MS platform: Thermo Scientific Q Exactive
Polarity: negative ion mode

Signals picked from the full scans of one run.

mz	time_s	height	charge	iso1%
130.051	553	9.8e5	1	7
179.038	554	1.9e6	1	6
116.035	554	1.1e6	-	-
130.040	555	1.8e6	-	-
349.080	556	4.8e6	1	14
201.025	556	2.1e6	-	-
268.122	556	1.7e6	1	9
130.135	556	1.5e6	-	-
130.039	558	1.7e6	-	-
123.902	559	1.0e6	-	-
146.045	560	2.3e6	1	6
128.035	561	1.2e7	1	6
337.044	561	2.2e7	1	11
237.091	561	2.0e7	1	8
360.071	561	7.2e6	1	11
187.072	561	2.5e6	1	7
231.098	561	2.2e6	1	11
675.095	561	1.4e6	1	24
144.030	562	1.0e6	1	8
216.098	562	1.6e6	1	9
305.044	563	2.4e6	1	13
130.039	564	2.3e6	-	-
134.894	567	1.1e7	-	-
136.891	567	3.5e6	-	-
116.928	567	1.2e6	-	-
130.133	568	2.7e6	-	-
135.894	568	1.2e6	1	6
130.039	569	3.4e6	-	-
94.980	569	1.6e6	-	-
130.135	572	3.8e6	-	-
212.090	573	1.7e6	-	-
130.087	573	2.8e8	1	7
226.075	573	1.7e6	-	-
131.084	574	1.0e6	-	-
130.134	575	3.8e6	1	7
209.949	577	2.0e6	1	14
293.175	578	1.2e6	-	-
130.135	578	3.2e6	-	-
146.966	584	3.9e6	-	-
130.136	585	1.9e6	-	-
126.905	586	1.4e6	-	-
130.134	588	2.2e6	-	-
130.136	589	1.6e6	-	-
271.004	593	1.2e6	-	-
123.963	597	1.0e6	-	-
249.022	598	2.5e6	-	-
124.007	600	6.9e7	1	2
79.957	600	1.6e6	-	-
130.039	600	2.0e6	1	7
130.135	604	2.1e6	1	5
130.040	607	2.1e6	1	6
130.135	607	1.9e6	1	7
130.040	617	1.2e6	-	-
148.043	624	6.2e6	-	-
176.092	646	4.3e6	-	-
208.985	655	1.0e6	-	-
146.966	658	4.2e6	-	-
180.066	667	1.3e7	1	10
141.017	690	9.5e6	-	-
222.134	690	1.8e6	1	10
201.025	694	4.3e6	-	-
217.003	694	1.8e6	1	7
271.004	695	1.0e6	1	5
121.029	695	1.8e6	1	9
248.071	695	8.1e6	-	-
123.902	697	1.7e6	-	-
231.098	697	1.4e6	1	11
124.050	697	1.1e6	-	-
237.091	698	1.2e7	1	8
128.035	698	1.1e7	1	6
360.071	698	4.8e6	1	11
187.072	698	1.7e6	1	7
337.044	698	1.6e7	1	11
462.058	699	1.0e6	1	14
362.106	699	1.0e6	1	13
124.007	700	1.6e8	1	0
125.010	700	3.7e6	-	-
125.006	700	1.3e6	-	-
249.022	700	6.4e6	1	4
116.071	701	8.4e7	1	6
79.957	701	3.8e6	-	-
216.099	701	1.3e6	1	10
310.091	702	3.3e6	1	2
123.902	702	1.3e6	-	-
116.031	703	1.2e6	1	16
123.963	703	1.5e6	-	-
123.902	703	1.3e6	-	-
124.051	703	1.1e6	-	-
116.111	703	1.2e6	1	6
302.155	704	3.7e6	-	-
119.976	705	3.2e6	-	-
379.145	708	2.1e6	1	1
245.043	714	2.0e7	1	7
221.053	714	6.3e7	-	-
223.049	714	2.1e7	-	-
305.044	714	6.3e6	1	10
222.046	714	1.7e6	-	-
138.019	718	1.4e6	-	-
182.009	719	2.8e6	1	8
94.030	720	1.6e6	-	-
220.049	729	5.0e6	-	-
136.051	729	2.6e6	-	-
350.109	729	1.0e6	-	-
371.159	731	4.7e6	1	1
248.071	731	1.5e7	-	-
187.080	731	1.1e6	-	-
247.068	731	1.2e6	-	-
118.041	732	1.1e7	-	-
149.055	732	6.3e6	1	1
90.019	732	1.9e6	-	-
185.076	732	8.5e7	1	0
92.034	732	2.1e7	-	-
74.023	732	1.1e7	-	-
167.065	732	9.9e6	-	-
123.048	732	9.7e6	-	-
105.038	732	8.1e6	-	-
154.062	732	2.0e6	-	-
89.043	732	1.2e6	-	-
245.097	732	3.3e7	1	3
184.073	732	7.0e6	-	-
179.056	733	1.1e6	-	-
244.094	734	2.7e6	-	-
200.020	750	1.3e6	-	-
85.999	753	1.2e6	-	-
126.905	759	1.8e6	-	-
101.024	763	5.3e6	1	4
145.014	763	2.4e7	1	6
245.043	766	1.2e7	1	7
165.019	766	1.2e6	1	9
94.980	766	1.1e6	-	-
94.030	766	1.0e6	-	-
140.035	767	8.3e6	1	7
184.025	767	5.5e6	1	8
96.045	767	3.9e6	1	6
146.966	776	2.8e6	-	-
134.894	778	1.8e6	-	-
348.087	778	1.6e6	1	13
105.989	780	1.4e6	-	-
115.003	780	1.8e7	1	4
71.013	780	1.8e6	1	4
145.014	791	4.7e7	1	6
101.024	791	1.0e7	1	4
251.070	791	3.8e6	1	8
140.035	793	1.3e7	1	6
184.025	793	7.4e6	1	7
96.045	793	6.2e6	1	6
108.012	793	4.0e6	1	2
348.087	795	2.5e6	1	13
88.040	795	1.5e6	-	-
167.997	795	1.4e6	1	3
188.056	797	2.0e7	1	8
115.003	798	2.3e7	1	4
117.019	798	8.5e6	1	5
71.013	798	2.5e6	1	4
161.045	798	1.7e6	1	9
195.051	799	6.9e6	1	7
123.902	799	4.4e6	1	1
118.051	800	4.8e7	1	5
146.966	800	2.0e6	-	-
72.009	800	1.1e6	-	-
182.009	801	3.2e6	1	8
114.936	801	2.4e6	1	3
125.900	802	2.6e6	-	-
201.025	802	1.6e6	-	-
251.070	803	6.0e6	1	8
164.038	803	1.9e6	-	-
132.868	803	1.3e6	-	-
144.077	807	1.5e6	1	6
188.056	808	3.4e7	1	8
144.066	808	1.7e6	-	-
131.035	808	1.4e6	1	8
87.009	810	1.9e6	1	4
212.092	810	1.3e6	1	10
117.019	811	1.7e7	1	4
147.029	811	6.0e6	1	6
152.002	811	2.3e6	1	3
320.092	811	2.1e6	1	11
73.029	811	1.7e6	1	4
129.019	811	1.0e6	1	6
74.024	813	1.9e7	1	0
555.977	813	1.9e6	1	26
166.014	814	2.6e7	1	8
122.024	814	7.3e6	1	6
304.061	814	3.2e6	1	12
145.061	816	5.0e7	1	6
127.051	816	3.8e6	1	5
103.003	816	3.5e6	-	-
182.009	817	5.4e6	1	8
94.030	817	4.2e6	1	5
138.019	817	3.0e6	1	6
403.555	817	2.7e6	-	-
75.008	817	1.8e6	-	-
613.159	817	1.7e6	1	20
288.120	819	5.0e6	1	14
132.966	819	2.8e6	1	6
305.906	819	1.4e6	1	9
146.103	819	1.1e6	1	10
193.035	819	1.1e6	-	-
275.021	819	1.1e6	1	8
308.992	819	1.0e6	-	-
133.014	821	2.6e8	1	5
306.076	821	1.5e8	1	11
115.003	821	1.4e7	1	4
89.024	821	2.7e6	1	3
71.013	821	1.8e6	1	6
272.088	821	1.5e6	1	12
146.045	822	1.5e8	1	5
128.035	822	1.9e7	1	5
102.056	822	1.7e7	1	5
331.054	822	2.4e6	1	9
173.056	822	1.2e6	1	8
491.085	822	1.0e6	-	-
72.993	822	9.9e5	-	-
289.044	822	9.7e5	-	-
184.001	823	4.4e6	1	5
244.022	823	3.2e6	1	6
104.035	825	3.6e7	-	-
344.032	825	1.1e7	1	10
316.116	825	9.9e6	1	11
281.978	825	4.4e6	1	7
160.061	825	2.8e6	1	6
242.079	825	2.7e6	1	8
98.024	825	1.5e6	-	-
72.009	825	1.3e6	-	-
381.988	825	1.2e6	1	10
126.905	825	1.0e6	-	-
214.048	826	2.5e7	1	6
132.030	826	4.8e6	-	-
156.928	826	2.7e6	-	-
131.082	826	2.2e6	1	5
174.088	826	2.0e6	-	-
247.033	826	1.7e6	-	-
414.093	826	1.4e6	1	13
157.051	826	9.9e5	-	-
198.017	827	1.1e6	-	-
202.012	829	4.6e6	1	6
312.025	829	2.4e6	1	8
216.027	829	1.3e6	1	5
267.963	831	1.3e6	1	6
450.921	833	9.6e6	1	10
548.898	833	2.9e6	1	14
132.946	833	2.5e6	-	-
142.975	833	1.4e6	1	5
321.087	833	1.2e6	-	-
156.990	834	3.6e8	1	4
352.944	834	2.4e7	1	9
254.967	834	1.9e7	1	7
310.934	834	4.6e6	1	7
408.911	834	3.6e6	1	10
506.887	834	1.5e6	1	12
452.901	834	1.3e6	1	11
550.877	834	1.0e6	1	14
646.875	834	9.7e5	1	15
156.929	836	3.9e6	-	-
294.903	836	2.3e6	1	7
158.970	836	1.8e6	-	-
392.880	836	1.7e6	1	7
116.928	836	1.5e6	-	-
606.073	836	1.3e6	1	20
114.980	836	1.1e6	-	-
644.029	836	1.0e6	1	18
346.055	837	1.3e6	1	12
194.937	839	2.1e6	-	-
105.038	839	2.1e6	-	-
330.870	839	1.9e6	-	-
434.947	839	1.6e6	1	9
392.937	839	1.4e6	-	-
221.030	839	1.2e6	-	-
96.960	840	4.1e7	-	-
154.062	840	7.0e6	1	6
336.971	840	5.4e6	1	8
314.896	840	2.1e6	-	-
294.960	840	1.8e6	-	-
98.956	840	1.7e6	-	-
278.929	840	1.1e6	-	-
238.994	842	1.0e7	1	5
178.963	842	2.9e6	-	-
298.922	842	2.2e6	-	-
216.919	842	2.2e6	-	-
376.963	842	1.8e6	-	-
262.955	842	1.2e6	-	-
200.945	843	4.5e6	-	-
418.973	843	3.1e6	1	10
662.101	843	3.1e6	1	22
278.986	843	3.0e6	1	7
282.948	843	2.7e6	-	-
186.038	843	2.2e6	1	8
565.047	843	2.2e6	1	18
458.966	843	1.1e6	-	-
161.045	843	1.1e6	-	-
200.054	843	1.1e6	-	-
320.997	845	1.8e7	1	9
239.077	845	1.4e7	1	9
179.056	845	1.4e7	1	6
360.989	845	4.1e6	1	8
442.992	845	2.2e6	1	11
744.104	845	1.8e6	1	31
587.029	845	1.7e6	1	18
500.976	845	1.6e6	1	18
508.963	845	1.3e6	1	18
582.979	845	1.2e6	1	16
426.961	845	1.2e6	1	11
323.028	845	1.1e6	-	-
364.951	845	1.0e6	-	-
99.006	846	6.5e6	-	-
246.981	846	2.0e6	-	-
402.999	848	1.7e7	1	11
328.984	848	2.1e6	1	8
333.059	848	1.5e6	-	-
426.022	848	1.5e6	-	-
118.969	848	1.4e6	-	-
524.994	848	1.2e6	-	-
664.982	848	1.1e6	1	20
345.015	849	1.5e7	1	9
141.069	849	1.2e7	-	-
485.002	849	1.1e7	1	14
181.009	849	8.8e6	-	-
427.018	849	7.5e6	1	12
567.005	849	7.4e6	1	13
649.008	849	4.7e6	1	20
410.987	849	4.5e6	1	11
116.972	849	4.1e6	-	-
731.011	849	2.7e6	-	-
672.969	849	1.6e6	1	19
590.966	849	1.5e6	1	18
813.014	849	1.3e6	-	-
754.973	849	1.3e6	1	29
836.976	849	1.1e6	-	-
362.981	849	9.9e5	-	-
263.012	850	1.2e7	1	7
223.127	850	1.7e6	-	-
127.996	850	1.2e6	-	-
140.963	852	1.1e7	-	-
492.990	852	4.0e6	1	13
222.916	853	1.4e6	-	-
386.788	853	1.1e6	-	-
141.071	854	1.2e7	-	-
305.197	854	2.0e6	1	6
505.987	855	9.9e5	-	-
527.969	856	2.5e6	-	-
549.951	856	2.3e6	-	-
462.937	856	1.6e6	-	-
631.955	856	1.6e6	-	-
713.958	856	1.3e6	-	-
140.963	859	1.3e7	-	-
633.125	860	1.7e6	1	30
223.129	860	1.5e6	-	-
544.940	860	1.3e6	-	-
178.972	862	3.6e7	1	3
342.978	862	5.5e6	1	9
298.931	862	3.7e6	-	-
380.934	862	3.2e6	-	-
677.090	862	2.4e6	1	24
216.928	862	2.2e6	-	-
342.895	862	2.1e6	-	-
327.050	862	1.9e6	2	25
424.898	862	1.9e6	-	-
759.093	862	1.9e6	1	29
655.107	862	1.9e6	1	24
611.144	862	1.4e6	1	12
498.956	862	1.4e6	-	-
387.275	862	1.4e6	-	-
439.022	862	1.3e6	2	39
841.095	862	1.3e6	-	-
398.020	862	1.2e6	-	-
364.960	863	2.9e7	1	7
260.975	863	2.3e7	1	4
446.963	863	2.0e7	1	9
78.959	863	1.7e7	-	-
714.954	863	4.6e6	1	18
200.954	863	4.5e6	-	-
305.067	863	2.6e6	2	24
588.904	863	2.4e6	-	-
402.916	863	2.3e6	-	-
670.906	863	1.9e6	-	-
539.957	863	1.5e6	-	-
320.913	863	1.4e6	-	-
468.945	863	1.4e6	-	-
242.965	863	1.4e6	-	-
368.052	863	1.4e6	2	29
316.059	863	1.1e6	-	-
96.969	864	4.7e7	-	-
282.957	864	3.8e7	1	5
127.001	864	2.9e6	-	-
506.901	864	2.7e6	-	-
621.960	864	1.3e6	-	-
566.922	864	1.2e6	-	-
673.952	864	9.9e5	-	-
796.959	866	3.5e6	1	23
550.949	866	2.2e6	-	-
484.919	866	1.9e6	-	-
580.958	866	1.5e6	-	-
752.910	866	1.3e6	-	-
662.962	866	1.0e6	-	-
141.069	867	1.4e7	1	4
528.966	867	1.4e7	1	11
610.969	867	9.4e6	1	12
692.972	867	5.1e6	1	14
632.951	867	3.4e6	-	-
878.961	867	2.5e6	-	-
